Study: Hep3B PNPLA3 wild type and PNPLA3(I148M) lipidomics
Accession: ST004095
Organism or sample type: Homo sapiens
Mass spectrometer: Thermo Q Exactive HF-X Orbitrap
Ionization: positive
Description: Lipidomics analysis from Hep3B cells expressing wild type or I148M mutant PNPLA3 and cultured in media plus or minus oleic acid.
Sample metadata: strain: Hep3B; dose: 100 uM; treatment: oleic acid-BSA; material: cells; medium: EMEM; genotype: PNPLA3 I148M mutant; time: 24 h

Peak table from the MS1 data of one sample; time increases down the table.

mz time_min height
815.6214 15.75 7.7e5
1231.0096 15.75 7.4e5
798.5970 15.75 6.3e5
203.6679 15.75 6.0e5
813.7988 15.77 2.1e6
1648.3418 15.77 1.7e6
833.1592 15.77 1.3e6
813.8254 15.77 1.3e6
1242.0057 15.77 1.2e6
897.6341 15.77 1.2e6
813.2585 15.77 1.1e6
426.3188 15.77 8.9e5
1239.4949 15.77 6.1e5
813.7535 15.78 8.1e6
813.7725 15.78 5.6e6
857.7197 15.78 1.1e6
917.6816 15.78 6.6e5
972.6412 15.78 6.1e5
903.6530 15.81 1.8e6
939.8461 15.81 1.4e6
1587.2739 15.81 8.2e5
659.5964 15.83 2.2e6
822.5965 15.83 2.2e6
796.5836 15.83 1.4e6
633.5799 15.83 1.3e6
1613.2892 15.83 1.2e6
1444.2045 15.83 8.4e5
826.6644 15.83 6.6e5
814.5957 15.84 1.3e6
246.1011 15.84 1.3e6
814.6371 15.86 4.1e6
971.6400 15.86 8.0e5
1470.2163 15.86 6.3e5
1122.7866 15.87 6.3e6
646.6128 15.87 5.5e6
628.6023 15.87 4.8e6
668.5923 15.87 2.8e6
652.5869 15.87 2.4e6
1144.7693 15.87 1.1e6
1455.2548 15.87 1.1e6
690.6481 15.87 9.3e5
848.6143 15.89 3.4e6
664.6345 15.89 3.1e6
658.5510 15.89 2.1e6
657.5427 15.89 1.7e6
1139.8120 15.89 1.4e6
748.5840 15.89 1.4e6
1277.1326 15.89 1.1e6
1355.8776 15.89 9.8e5
584.5757 15.89 8.4e5
1262.1678 15.89 7.4e5
664.5870 15.90 3.7e6
836.6190 15.90 6.2e5
806.6475 15.92 4.9e6
766.6547 15.92 4.4e6
690.6028 15.92 3.3e6
669.5429 15.92 2.3e6
695.5586 15.92 1.7e6
685.5161 15.92 1.0e6
339.2889 15.92 8.8e5
1251.1161 15.92 8.2e5
711.5319 15.92 7.5e5
647.5601 15.92 7.3e5
327.2890 15.92 6.8e5
313.2733 15.92 6.1e5
824.6516 15.93 5.3e6
631.5269 15.93 2.2e6
626.5713 15.93 1.7e6
872.6416 15.93 1.4e6
1178.8123 15.93 7.7e5
1445.2063 15.93 6.7e5
647.5008 15.93 6.7e5
1154.8127 15.93 6.1e5
839.6330 15.95 1.6e6
417.3359 15.95 6.4e5
716.6180 15.96 8.0e6
721.5735 15.96 3.8e6
737.5470 15.96 1.8e6
808.5822 15.96 8.5e5
861.6838 15.96 8.2e5
841.7054 15.98 9.9e5
839.6996 15.99 6.3e6
838.6293 15.99 3.1e6
864.6453 15.99 2.8e6
791.6796 15.99 7.4e5
876.6456 16.02 1.1e6
840.7023 16.04 3.4e6
787.7363 16.04 8.5e5
850.6685 16.05 4.3e6
794.1708 16.05 6.4e5
666.6378 16.08 1.1e6
846.6235 16.11 1.6e6
615.5797 16.11 9.9e5
790.6305 16.13 6.9e6
1339.8820 16.13 5.8e6
1361.8635 16.13 2.0e6
868.6781 16.13 1.9e6
593.5975 16.14 4.6e6
1356.9089 16.14 3.2e6
892.6786 16.14 2.5e6
672.5681 16.14 1.1e6
678.6503 16.15 3.2e6
960.7345 16.15 1.1e6
1152.7976 16.18 4.4e6
810.6846 16.18 4.1e6
832.6631 16.18 2.5e6
716.6195 16.18 9.2e5
598.5916 16.20 9.2e5
1005.8560 16.21 1.0e6
1162.8179 16.23 1.8e6
695.5578 16.23 1.1e6
690.6030 16.23 1.0e6
794.6408 16.23 7.1e5
811.6652 16.23 6.6e5
742.6340 16.24 1.5e6
747.5929 16.24 7.6e5
669.5426 16.26 1.2e6
648.6278 16.26 1.2e6
747.6785 16.26 7.6e5
664.5875 16.27 7.8e5
837.6786 16.29 2.0e6
739.5725 16.29 5.9e5
797.6260 16.30 2.9e6
746.6614 16.30 2.2e6
813.6104 16.30 7.7e5
730.6602 16.30 7.3e5
792.6712 16.32 4.9e6
819.6856 16.32 1.6e6
766.6553 16.33 2.5e6
771.6103 16.33 1.7e6
813.5962 16.33 8.6e5
682.6114 16.33 8.5e5
493.3884 16.33 7.0e5
630.5791 16.35 2.3e6
609.6010 16.35 1.2e6
642.6191 16.35 9.0e5
660.6289 16.35 8.0e5
980.2776 16.36 6.5e6
590.5868 16.36 2.8e6
508.5450 16.36 2.4e6
1028.9194 16.36 9.6e5
1007.2881 16.36 8.9e5
652.6342 16.36 6.9e5
813.7736 16.36 6.4e5
707.4905 16.38 6.4e5
572.5761 16.39 7.6e5
721.5744 16.41 6.4e5
608.5974 16.42 2.6e6
990.7446 16.42 1.6e6
591.5896 16.42 1.1e6
716.6185 16.42 1.1e6
956.8744 16.42 8.0e5
939.8480 16.44 3.8e6
647.5492 16.44 1.8e6
852.6442 16.44 1.5e6
1177.8291 16.44 8.8e5
663.5202 16.44 8.5e5
313.2734 16.45 6.4e6
919.8796 16.45 6.8e5
1158.7839 16.47 4.5e6
1289.1565 16.47 3.7e6
1118.7908 16.47 2.9e6
632.6328 16.47 2.6e6
815.6364 16.47 1.1e6
1310.0849 16.47 8.7e5
649.5764 16.48 4.6e6
274.2738 16.48 2.8e6
699.6033 16.48 2.0e6
832.6203 16.48 1.9e6
841.7143 16.48 1.4e6
680.4799 16.48 1.3e6
1000.7637 16.48 6.3e5
1315.1717 16.50 6.6e6
693.6134 16.50 1.7e6
694.6348 16.50 1.3e6
1336.1003 16.50 1.3e6
722.6293 16.50 7.2e5
739.5442 16.50 6.0e5
648.6281 16.51 3.4e6
630.6178 16.51 2.4e6
670.6075 16.51 7.2e5
798.6812 16.53 7.1e6
790.6866 16.53 3.2e6
780.6704 16.53 2.1e6
820.6618 16.53 1.1e6
1305.1646 16.53 6.4e5
614.5714 16.55 5.7e6
619.5269 16.55 4.4e6
579.5343 16.55 2.8e6
656.5951 16.55 2.6e6
830.7076 16.55 1.4e6
635.5011 16.55 1.4e6
1216.0640 16.55 1.2e6
678.6497 16.55 7.9e5
1279.1491 16.55 7.5e5
1242.0805 16.56 4.1e6
1263.1411 16.56 1.7e6
1237.1247 16.56 1.2e6
623.5609 16.56 1.0e6
965.8636 16.56 7.6e5
1268.0962 16.57 7.5e6
661.5165 16.57 6.9e6
1284.0700 16.57 6.4e5
732.5902 16.59 1.2e6
352.2455 16.59 8.4e5
826.6308 16.62 1.2e6
1006.8596 16.62 6.5e5
758.6056 16.64 2.6e6
692.6184 16.65 1.9e6
697.5737 16.65 1.5e6
580.6025 16.67 2.7e6
264.2684 16.70 1.9e6
706.6814 16.70 7.4e5
684.6501 16.70 6.9e5
1340.2881 16.70 6.0e5
856.6778 16.70 5.9e5
1296.2508 16.71 5.3e6
686.5848 16.71 4.7e6
612.6075 16.71 4.4e6
1302.2453 16.71 1.3e6
1280.2559 16.71 9.1e5
707.7047 16.71 8.1e5
214.3775 16.71 7.1e5
956.7400 16.71 6.1e5
974.7498 16.73 6.3e6
676.6711 16.73 1.7e6
654.6124 16.73 1.6e6
688.5201 16.73 7.8e5
777.7802 16.73 7.3e5
996.7318 16.73 6.2e5
684.6116 16.74 1.4e6
826.6677 16.74 8.1e5
874.6682 16.74 7.8e5
654.6388 16.74 6.6e5
808.6210 16.76 2.6e6
838.6308 16.76 1.7e6
986.9133 16.76 6.4e5
1011.9171 16.77 2.3e6
947.9110 16.79 3.4e6
989.8618 16.79 1.8e6
810.6822 16.79 6.4e5
823.6663 16.80 1.9e6
730.6615 16.80 9.9e5
760.6210 16.82 7.0e5
707.4907 16.85 6.2e5
628.5995 16.86 2.8e6
650.6564 16.86 1.8e6
838.7119 16.86 1.2e6
1266.2015 16.88 1.2e6
634.6128 16.88 7.8e5
666.6517 16.89 5.3e6
723.6013 16.89 4.4e6
660.5688 16.89 1.9e6
674.6450 16.89 1.9e6
802.6331 16.89 1.6e6
656.6337 16.89 1.3e6
586.5917 16.89 1.1e6
696.6257 16.91 1.2e6
697.6610 16.91 7.3e5
714.6894 16.91 6.4e5
1102.8046 16.95 1.2e6
745.6563 16.97 6.4e6
1054.2967 16.97 3.5e6
850.6288 16.97 9.6e5
636.6285 16.98 1.0e6
820.7032 17.01 6.0e5
729.6598 17.03 2.7e6
724.6045 17.03 2.2e6
800.6509 17.03 1.0e6
876.6462 17.05 2.1e6
708.6111 17.05 1.7e6
751.5632 17.05 8.3e5
834.6788 17.06 6.1e6
794.6864 17.08 5.3e6
876.6847 17.11 1.5e6
654.6380 17.11 8.3e5
780.6264 17.11 6.5e5
776.6151 17.11 6.3e5
692.6662 17.12 7.1e6
686.5850 17.12 2.4e6
1318.2327 17.12 1.9e6
612.6080 17.12 1.3e6
802.6317 17.14 8.0e6
824.6134 17.14 6.0e5
1028.7887 17.20 1.6e6
662.6443 17.23 1.8e6
684.6241 17.23 1.5e6
644.6339 17.23 1.4e6
1027.9108 17.23 1.1e6
624.6284 17.25 1.4e6
727.5634 17.25 1.2e6
844.6786 17.26 7.2e6
776.6525 17.28 2.9e6
802.6712 17.29 2.5e6
892.6749 17.29 7.0e5
1054.8050 17.29 6.9e5
650.6422 17.31 1.2e6
821.7077 17.31 9.0e5
698.6076 17.31 8.5e5
819.7122 17.31 8.0e5
820.7035 17.31 6.9e5
878.6589 17.32 7.3e5
905.6703 17.32 6.6e5
1025.9322 17.34 6.0e5
838.6849 17.35 5.8e6
984.9044 17.35 5.2e6
818.7087 17.35 5.1e6
1011.9166 17.35 4.7e6
989.8611 17.35 3.3e6
1026.9472 17.35 8.3e5
947.9109 17.37 5.8e6
802.6310 17.37 4.2e6
369.3512 17.37 1.8e6
815.7896 17.37 1.1e6
703.5677 17.37 1.1e6
725.6110 17.37 8.5e5
1247.1656 17.37 7.9e5
808.9306 17.37 6.8e5
822.5517 17.37 6.7e5
696.5930 17.37 6.3e5
852.6842 17.38 3.8e6
701.5478 17.38 8.3e5
1164.8325 17.40 8.8e5
642.6149 17.40 7.3e5
620.6330 17.41 4.0e6
680.6663 17.41 2.7e6
878.6993 17.43 1.0e6
828.6457 17.44 9.9e5
854.6947 17.44 7.1e5
624.6279 17.45 7.6e5
1128.3152 17.47 1.7e6
269.2261 17.47 1.5e6
536.5764 17.47 1.3e6
818.6621 17.47 1.1e6
668.6178 17.48 3.8e6
673.5739 17.48 2.7e6
1310.1674 17.48 2.1e6
1288.1119 17.48 1.8e6
689.5485 17.48 7.5e5
633.5815 17.48 6.2e5
1283.1572 17.50 7.6e6
699.5888 17.50 6.4e6
395.3518 17.50 2.5e6
715.5627 17.50 2.1e6
339.2891 17.50 1.7e6
1376.1920 17.50 7.4e5
313.2735 17.50 6.5e5
1350.1743 17.50 6.5e5
1246.1614 17.51 2.6e6
659.5959 17.51 1.8e6
600.6077 17.51 9.2e5
834.7169 17.53 1.4e6
839.6743 17.53 1.2e6
720.6506 17.53 9.3e5
860.7333 17.54 1.1e6
865.6889 17.54 9.3e5
724.6587 17.56 9.2e5
886.7486 17.56 7.9e5
891.7033 17.56 6.7e5
383.3304 17.56 6.0e5
823.6765 17.57 2.0e6
995.9107 17.57 7.6e5
656.6314 17.59 1.9e6
678.6874 17.59 1.2e6
810.7175 17.59 8.1e5
642.6028 17.60 6.0e5
647.5584 17.62 8.4e5
822.6732 17.63 3.4e6
673.5740 17.63 1.6e6
662.6440 17.63 1.0e6
816.6499 17.63 9.2e5
644.6339 17.63 7.5e5
854.6577 17.65 8.2e5
786.6374 17.68 6.6e5
676.6601 17.70 4.0e6
698.6423 17.70 3.1e6
658.6494 17.70 2.6e6
720.6973 17.70 6.4e5
608.6339 17.73 7.3e6
630.6158 17.73 1.3e6
652.6728 17.73 7.5e5
736.6445 17.77 9.1e5
638.6470 17.77 7.0e5
747.6670 17.79 6.2e5
271.1514 17.80 1.2e6
1030.8044 17.82 2.4e6
1056.8200 17.85 7.5e6
603.5343 17.85 2.6e6
339.2892 17.85 1.2e6
1061.7750 17.85 8.7e5
730.6821 17.87 7.3e5
656.6292 17.88 1.9e6
678.6869 17.88 1.7e6
856.6769 17.88 1.5e6
577.5187 17.88 1.3e6
1202.3338 17.88 1.1e6
696.5918 17.88 6.0e5
694.6816 17.90 8.3e6
862.7489 17.90 3.8e6
836.7328 17.90 3.0e6
